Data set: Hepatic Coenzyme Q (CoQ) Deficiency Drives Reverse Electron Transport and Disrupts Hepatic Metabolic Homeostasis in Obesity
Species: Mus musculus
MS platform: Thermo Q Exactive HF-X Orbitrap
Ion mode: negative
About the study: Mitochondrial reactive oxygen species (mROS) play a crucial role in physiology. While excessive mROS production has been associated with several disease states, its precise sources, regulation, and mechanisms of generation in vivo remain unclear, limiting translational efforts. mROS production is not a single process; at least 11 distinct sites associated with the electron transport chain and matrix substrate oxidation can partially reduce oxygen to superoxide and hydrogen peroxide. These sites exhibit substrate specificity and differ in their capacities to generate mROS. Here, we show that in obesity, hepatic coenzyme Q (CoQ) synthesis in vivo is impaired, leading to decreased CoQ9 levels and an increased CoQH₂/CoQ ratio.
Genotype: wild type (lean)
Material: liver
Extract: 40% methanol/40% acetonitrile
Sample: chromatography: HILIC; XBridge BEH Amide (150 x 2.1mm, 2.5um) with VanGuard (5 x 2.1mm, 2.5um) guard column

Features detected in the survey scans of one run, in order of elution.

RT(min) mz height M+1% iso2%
12.71 332.982 2.0e4 - -
12.71 510.935 1.7e4 - -
12.71 236.972 1.7e4 - -
12.71 456.996 1.5e4 - -
12.75 131.035 5.6e4 - -
12.75 251.961 3.5e4 - -
12.75 438.947 1.7e4 - -
12.77 158.911 1.7e5 - -
12.77 230.767 9.2e4 - -
12.77 234.762 8.5e4 - -
12.77 236.759 2.8e4 - -
12.77 444.964 2.8e4 - -
12.77 212.801 1.9e4 - -
12.80 214.799 1.7e4 - -
12.82 176.818 2.0e4 - -
12.82 463.013 1.6e4 - -
12.89 296.938 6.7e4 - -
12.89 294.942 6.6e4 - -
12.89 240.908 5.8e4 - -
12.89 312.898 5.5e4 - -
12.89 180.941 5.0e4 - -
12.89 314.894 4.7e4 19 78
12.89 237.916 4.4e4 - -
12.89 156.943 3.8e4 - -
12.89 260.953 3.7e4 - -
12.89 200.986 3.3e4 - -
12.89 239.912 3.3e4 - -
12.89 177.949 3.2e4 - -
12.89 175.953 3.0e4 - -
12.89 147.030 3.0e4 - -
12.89 235.920 2.8e4 - -
12.89 173.105 2.5e4 - -
12.89 318.885 2.4e4 - -
12.89 294.888 2.4e4 - -
12.89 179.945 2.2e4 - -
12.89 103.004 2.2e4 - -
12.89 158.939 1.8e4 - -
12.89 298.934 1.7e4 - -
12.89 374.861 1.5e4 - -
12.91 240.871 1.1e5 - -
12.91 639.101 9.2e4 52 -
12.91 237.872 7.4e4 - -
12.91 238.871 6.9e4 - -
12.91 234.873 6.5e4 - -
12.91 239.872 3.9e4 - -
12.91 242.873 3.8e4 - -
12.91 156.997 3.6e4 - -
12.91 198.991 3.3e4 - -
12.91 162.894 3.3e4 - -
12.91 100.968 2.4e4 - -
12.91 159.894 2.0e4 - -
12.91 156.895 2.0e4 - -
12.91 160.893 1.9e4 - -
12.91 318.849 1.6e4 - -
12.93 180.957 1.3e5 - -
12.93 254.962 2.6e4 - -
12.93 126.905 1.9e4 - -
12.93 88.988 1.6e4 - -
12.96 200.946 2.5e4 - -
12.96 118.942 1.7e4 - -
12.98 192.912 1.8e5 - -
12.98 99.926 1.6e5 - -
12.98 236.953 1.6e5 - -
12.98 273.883 1.1e5 - -
12.98 114.934 9.2e4 - -
12.98 178.973 7.3e4 - -
12.98 350.861 7.0e4 21 41
12.98 196.902 5.5e4 - -
12.98 273.891 5.5e4 19 -
12.98 118.927 4.9e4 - -
12.98 274.880 4.8e4 - -
12.98 314.931 4.5e4 - -
12.98 255.881 3.7e4 - -
12.98 196.905 3.6e4 - -
12.98 144.916 3.6e4 - -
12.98 282.958 3.4e4 - -
12.98 260.976 3.1e4 - -
12.98 174.947 2.6e4 - -
12.98 176.896 2.5e4 - -
12.98 276.941 2.4e4 - -
12.98 270.889 2.4e4 - -
12.98 237.953 2.2e4 - -
12.98 358.944 2.0e4 - -
12.98 177.904 1.8e4 - -
12.98 134.895 1.6e4 - -
13.01 78.959 1.5e5 - -
13.01 535.085 3.2e4 - -
13.01 426.023 2.8e4 - -
13.20 156.945 4.2e4 - -
13.23 304.188 4.6e4 14 -
13.23 230.151 2.2e4 - -
13.25 158.911 1.0e5 - -
13.25 146.966 2.8e4 - -
13.28 156.945 4.3e4 - -
13.45 136.863 1.8e5 - -
13.45 95.980 1.5e5 - -
13.45 156.945 5.0e4 - -
13.45 78.967 2.3e4 - -
13.45 311.902 2.1e4 - -
13.47 100.986 1.3e5 - -
13.47 103.957 9.0e4 - -
13.47 197.994 4.9e4 - -
13.47 254.962 3.7e4 - -
13.47 172.917 1.9e4 - -
13.47 94.964 1.6e4 - -
13.47 121.014 1.6e4 - -
13.47 197.998 1.5e4 - -
13.52 178.984 2.7e4 - -
13.54 221.031 3.3e4 - -
13.54 229.081 2.8e4 - -
13.54 251.961 2.5e4 - -
13.54 319.064 2.4e4 - -
13.54 172.999 1.8e4 - -
13.57 227.102 1.7e5 9 -
13.57 185.091 5.5e4 - -
13.57 256.962 5.3e4 - -
13.59 278.001 1.9e4 - -
13.59 172.918 1.6e4 - -
13.63 267.094 1.9e4 - -
13.63 334.939 1.9e4 - -
13.73 158.911 1.1e5 - -
13.75 178.985 1.9e4 - -
13.89 234.762 1.2e5 - -
13.92 158.911 1.4e5 - -
13.94 236.759 3.9e4 - -
14.07 290.188 2.6e4 21 -
14.07 178.986 1.9e4 - -
14.14 158.911 1.2e5 - -
14.23 136.863 1.6e5 - -
14.33 158.910 1.1e5 - -
14.59 136.863 1.7e5 - -
14.64 100.986 1.3e5 - -
14.64 103.957 1.1e5 - -
14.64 96.970 1.1e5 - -
14.64 313.931 5.2e4 - -
14.64 422.915 4.8e4 - -
14.64 370.890 3.4e4 - -
14.64 222.915 3.3e4 - -
14.64 214.833 2.3e4 - -
14.64 293.891 2.0e4 - -
14.64 159.015 1.7e4 - -
14.64 270.857 1.6e4 - -
14.64 135.093 1.5e4 - -
14.64 246.849 1.5e4 - -
14.64 292.768 1.5e4 - -
14.67 120.017 2.6e4 - -
14.67 141.047 2.0e4 - -
14.67 94.998 1.9e4 - -
14.67 176.844 1.9e4 - -
14.67 172.999 1.7e4 - -
14.69 95.980 1.6e5 - -
14.69 180.957 1.3e5 - -
14.69 82.030 9.8e4 - -
14.69 168.949 1.6e4 - -
14.72 198.954 1.0e5 - -
14.72 304.918 7.1e4 - -
14.72 370.869 2.2e4 - -
14.72 462.908 2.1e4 - -
14.72 294.765 1.7e4 - -
14.74 156.999 2.6e4 - -
14.74 192.949 1.8e4 - -
14.74 141.048 1.5e4 - -
14.76 119.035 8.2e4 - -
14.76 182.989 2.8e4 - -
14.76 219.176 2.0e4 - -
14.76 94.964 1.5e4 - -
14.76 94.998 1.5e4 - -
14.78 178.986 3.1e4 - -
14.81 280.957 1.5e5 - -
14.81 176.984 1.1e5 - -
14.81 103.957 1.0e5 - -
14.81 114.921 1.0e5 - -
14.81 346.929 8.9e4 - -
14.81 206.950 3.9e4 - -
14.81 178.816 2.8e4 - -
14.81 238.947 2.6e4 - -
14.81 236.993 2.0e4 - -
14.81 334.778 1.9e4 - -
14.81 410.883 1.6e4 - -
14.83 203.835 1.1e5 - -
14.83 214.986 7.0e4 - -
14.83 264.926 6.4e4 - -
14.83 134.973 3.4e4 - -
14.83 207.830 3.2e4 - -
14.83 212.835 2.9e4 - -
14.83 180.935 2.6e4 - -
14.83 446.876 2.4e4 - -
14.83 198.991 2.1e4 - -
14.83 504.918 2.0e4 - -
14.83 150.938 1.6e4 - -
14.83 364.873 1.6e4 - -
14.88 140.987 2.1e4 - -
14.88 298.901 1.9e4 - -
14.90 100.986 1.5e5 - -
14.90 322.968 1.4e5 8 -
14.90 223.799 1.1e5 - -
14.90 362.960 7.4e4 - -
14.90 210.960 5.1e4 - -
14.90 386.922 4.8e4 - -
14.90 138.860 4.7e4 - -
14.90 236.759 4.4e4 - -
14.90 404.971 4.4e4 - -
14.90 340.912 3.8e4 - -
14.90 428.932 3.5e4 - -
14.92 230.767 1.5e5 - -
14.92 158.911 1.4e5 - -
14.92 234.762 1.3e5 - -
14.92 221.801 1.0e5 - -
14.92 116.900 9.7e4 - -
14.92 205.833 9.3e4 - -
14.92 116.899 6.5e4 - -
14.92 225.796 5.9e4 - -
14.92 118.897 3.5e4 - -
14.92 212.801 3.2e4 - -
14.92 159.887 2.9e4 - -
14.92 336.776 2.6e4 - -
14.92 96.985 2.5e4 - -
14.92 238.878 2.5e4 - -
14.92 251.839 2.2e4 - -
14.92 198.991 2.2e4 - -
14.92 217.061 1.8e4 - -
14.92 176.818 1.7e4 - -
14.92 203.854 1.7e4 - -
14.94 114.920 7.2e4 - -
14.94 192.879 3.3e4 - -
14.94 262.908 2.4e4 - -
14.94 94.964 1.6e4 - -
14.97 179.038 7.8e4 - -
14.97 160.908 6.6e4 - -
14.97 380.905 4.0e4 - -
14.97 116.918 3.5e4 - -
14.97 214.799 2.9e4 - -
14.97 338.774 2.1e4 - -
14.97 140.986 2.1e4 - -
14.97 216.796 1.9e4 - -
14.97 328.880 1.9e4 - -
14.97 227.794 1.8e4 - -
14.99 330.964 1.7e4 - -
15.31 99.926 4.7e4 - -
15.36 141.048 1.7e4 - -
15.43 220.996 1.7e5 6 -
15.43 338.999 9.1e4 - -
15.43 290.972 8.3e4 8 -
15.43 381.010 7.4e4 - -
15.43 165.020 4.2e4 - -
15.43 235.974 3.9e4 - -
15.43 232.930 2.1e4 - -
15.43 562.960 1.8e4 - -
15.43 498.901 1.6e4 - -
15.43 556.943 1.5e4 - -
15.43 236.972 1.5e4 - -
15.46 374.993 1.5e5 11 -
15.46 96.977 1.1e5 - -
15.46 136.863 1.1e5 - -
15.46 158.911 1.0e5 - -
15.46 332.982 9.1e4 - -
15.46 398.954 5.0e4 - -
15.46 248.961 4.9e4 - -
15.46 274.940 4.1e4 - -
15.46 175.953 3.4e4 - -
15.46 156.998 3.1e4 - -
15.46 480.957 2.6e4 - -
15.46 216.947 2.5e4 - -
15.46 496.988 2.3e4 - -
15.46 217.063 2.0e4 - -
15.46 136.975 2.0e4 - -
15.46 580.905 1.6e4 - -
15.46 520.949 1.6e4 - -
15.46 140.987 1.5e4 - -
15.48 176.950 1.7e5 - -
15.48 236.916 1.4e5 - -
15.48 238.912 8.5e4 - -
15.48 178.945 6.7e4 - -
15.48 178.986 4.3e4 - -
15.48 294.942 3.9e4 - -
15.48 156.943 2.9e4 - -
15.48 296.938 2.6e4 - -
15.48 314.894 2.6e4 - -
15.48 202.027 2.6e4 - -
15.48 235.920 2.4e4 - -
15.48 316.951 2.1e4 - -
15.48 315.927 2.0e4 - -
15.48 177.949 1.8e4 - -
15.48 237.916 1.8e4 - -
15.50 414.985 5.4e4 - -
15.50 356.943 4.6e4 - -
15.50 456.996 4.6e4 - -
15.50 240.871 4.2e4 - -
15.50 438.947 3.8e4 - -
15.50 260.953 1.9e4 - -
15.53 99.926 1.5e5 - -
15.53 114.934 4.4e4 - -
15.53 144.916 3.6e4 - -
15.53 276.941 3.4e4 - -
15.53 254.959 2.9e4 - -
15.53 238.870 2.9e4 - -
15.53 234.873 2.4e4 - -
15.53 237.872 2.3e4 - -
15.53 177.903 2.2e4 - -
15.53 141.921 1.9e4 - -
15.53 176.989 1.7e4 - -
15.53 242.873 1.6e4 - -
15.53 274.891 1.5e4 - -
15.55 78.959 1.4e5 - -
15.55 117.929 1.1e5 - -
15.55 191.020 1.1e5 - -
15.55 273.891 9.9e4 - -
15.55 192.912 7.5e4 - -
15.55 235.954 5.7e4 - -
15.55 236.953 5.5e4 - -
15.55 255.881 4.3e4 - -
15.55 178.973 3.5e4 - -
15.55 196.903 2.7e4 - -
15.55 118.927 2.7e4 - -
15.55 216.945 2.0e4 - -
15.55 75.009 2.0e4 - -
15.55 505.989 1.7e4 - -
15.55 195.914 1.6e4 - -
15.55 196.905 1.6e4 - -
15.55 351.869 1.6e4 - -
15.55 358.946 1.6e4 - -
15.58 147.030 2.3e4 - -
15.58 278.001 1.5e4 - -
15.67 174.948 1.8e4 - -
15.79 96.978 1.2e5 - -
15.84 227.005 6.5e4 - -
15.84 178.984 6.5e4 - -
15.84 257.016 3.7e4 - -
15.84 154.063 2.7e4 - -
15.84 250.982 2.3e4 - -
15.84 94.998 2.3e4 - -
15.86 101.061 1.6e5 - -
15.86 100.986 1.3e5 - -
15.86 197.994 1.0e5 - -
15.86 179.038 8.9e4 - -
15.86 195.051 8.6e4 - -
15.86 221.031 5.5e4 - -
15.86 156.999 3.5e4 - -
15.86 244.961 3.5e4 - -
15.86 167.984 2.7e4 - -
16.01 258.958 1.6e4 - -
16.03 172.917 3.4e4 - -
16.03 173.082 2.3e4 - -
16.03 214.969 2.0e4 - -
16.06 172.833 1.7e4 - -
16.13 172.999 3.5e4 - -
16.15 172.875 1.5e4 - -
16.26 121.014 1.6e4 - -
16.29 94.997 1.7e4 - -
16.31 172.833 2.4e4 - -
16.40 94.997 2.3e4 - -
16.40 161.046 2.3e4 - -
16.40 172.875 1.8e4 - -
16.40 184.995 1.5e4 - -
16.43 174.962 1.4e5 - -
16.43 233.979 6.1e4 - -
16.43 178.984 4.7e4 - -
16.43 270.926 2.9e4 - -
16.43 175.955 2.9e4 - -
16.43 352.930 2.2e4 - -
16.43 221.082 1.9e4 - -
16.43 168.981 1.8e4 - -
16.43 288.909 1.6e4 - -
16.49 94.998 2.3e4 - -
16.49 194.940 1.8e4 - -
16.52 96.978 1.8e5 - -
16.52 100.986 1.5e5 - -
16.52 252.970 9.7e4 - -
16.52 210.960 6.0e4 - -
16.52 234.976 5.1e4 - -
16.52 264.926 5.1e4 - -
16.52 144.976 4.3e4 - -
16.52 188.940 3.7e4 - -
16.52 136.991 3.5e4 - -
16.52 286.974 3.3e4 - -
16.52 304.928 2.3e4 - -
16.52 352.946 1.7e4 - -
16.52 121.014 1.6e4 - -
16.52 214.833 1.6e4 - -
16.57 173.000 3.4e4 - -
16.59 98.972 8.3e4 - -
16.59 94.964 2.0e4 - -
16.83 96.970 7.9e4 - -
16.86 175.955 2.0e4 - -
16.91 100.986 1.4e5 - -
16.91 94.997 1.7e4 - -
16.93 192.949 2.0e4 - -
16.93 121.014 1.6e4 - -
17.05 94.998 2.3e4 - -
17.17 100.986 1.5e5 - -
17.17 272.884 1.3e5 - -
17.17 98.972 9.4e4 - -
17.17 179.038 7.8e4 - -
17.17 178.984 3.6e4 - -
17.17 156.999 3.3e4 - -
17.17 274.881 1.6e4 - -
17.19 350.861 2.1e4 - -
17.19 172.974 1.7e4 - -
17.19 175.962 1.5e4 - -
17.24 273.883 2.6e4 - -
